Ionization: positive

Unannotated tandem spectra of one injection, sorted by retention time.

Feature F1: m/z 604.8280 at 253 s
strong (>30%): 226.950
medium (5-30%): 288.914 220.942 242.926 336.914 342.874 362.922 536.842 289.921 423.873 330.921 242.949 398.822 493.865 439.743 267.923 536.864 334.869 424.940 469.862 208.035 272.936

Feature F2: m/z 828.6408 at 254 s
strong (>30%): 828.648
medium (5-30%): 226.952 362.928
weak (<5%): 242.919 294.937 760.839 424.899 199.145 226.973 492.811 786.810 531.860 566.425 491.880 574.841 567.764 430.915 772.959 472.843 501.304 530.910 578.887

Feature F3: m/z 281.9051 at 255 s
strong (>30%): 280.098
medium (5-30%): 250.179 201.051 279.090 209.889 208.879 205.015 221.009 203.071 267.008 194.926 238.092 196.931 201.019 202.053 270.856 200.952 220.063 222.153 220.047
weak (<5%): 251.994 241.113

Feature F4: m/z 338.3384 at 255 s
strong (>30%): 297.860 305.147 225.051 197.919 261.204 198.910 200.158 296.293 224.149 208.884 279.259 254.887 281.916 287.892 264.893 244.132 252.952 268.112 298.936 240.239 244.871 202.990

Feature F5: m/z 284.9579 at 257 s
strong (>30%): 269.243 251.173 239.244 199.147 203.938 253.035 255.875 252.159 207.173 213.947 214.920 266.283 209.081 225.048 241.013 254.967 267.190 219.959 253.115 283.257
medium (5-30%): 251.195 255.099

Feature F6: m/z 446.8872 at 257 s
strong (>30%): 242.927 208.950 384.906
medium (5-30%): 388.901 215.095 445.373 378.828 403.064 261.904 286.942 205.958 226.961 268.877 198.958 260.872 329.887 403.088 404.842 438.832 262.919 266.978 244.998

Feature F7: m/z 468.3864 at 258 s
strong (>30%): 283.176 262.925 245.119 451.365 226.949 272.901 283.205 194.935
medium (5-30%): 288.915 300.893 267.926 331.924 466.363 442.908 414.300 258.950 451.460 328.931 392.894 226.074 211.193 330.922

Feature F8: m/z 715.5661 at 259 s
strong (>30%): 303.226 715.557 226.953 226.967
medium (5-30%): 362.932 362.921 435.314 200.951 304.237 344.985 435.323 453.851 440.866 522.930 288.967 446.894 608.835 531.803 698.302 418.328 591.995 352.904

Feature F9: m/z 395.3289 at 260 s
strong (>30%): 195.123
medium (5-30%): 395.328 198.957 198.966 377.325 334.948 251.181 329.241 288.927 271.206 240.963 267.934 253.195 326.092 245.063 331.914 258.935 277.915 368.193 242.923 284.854 198.977

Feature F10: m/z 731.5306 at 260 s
strong (>30%): 731.533 226.950 198.956 319.205 362.932
medium (5-30%): 647.769 242.922 596.867 331.924 482.934 458.900 198.972 430.916 216.920 410.221 484.856 729.550 662.531 316.868 481.796 538.851 278.947

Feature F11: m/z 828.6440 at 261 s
strong (>30%): 828.647 226.948
medium (5-30%): 226.965 362.924 284.963 198.953
weak (<5%): 200.952 242.928 621.899 216.920 760.905 391.870 566.433 424.894 748.676 738.533 485.849 227.951 489.217 381.123 583.101 410.309

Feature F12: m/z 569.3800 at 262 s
strong (>30%): 569.382 226.949
medium (5-30%): 371.231 362.930 232.906 279.001 300.896 294.865 363.008 294.929 294.943 377.883 200.946 270.953 288.918 308.885 373.233 267.926 255.973 454.958 284.996 486.657
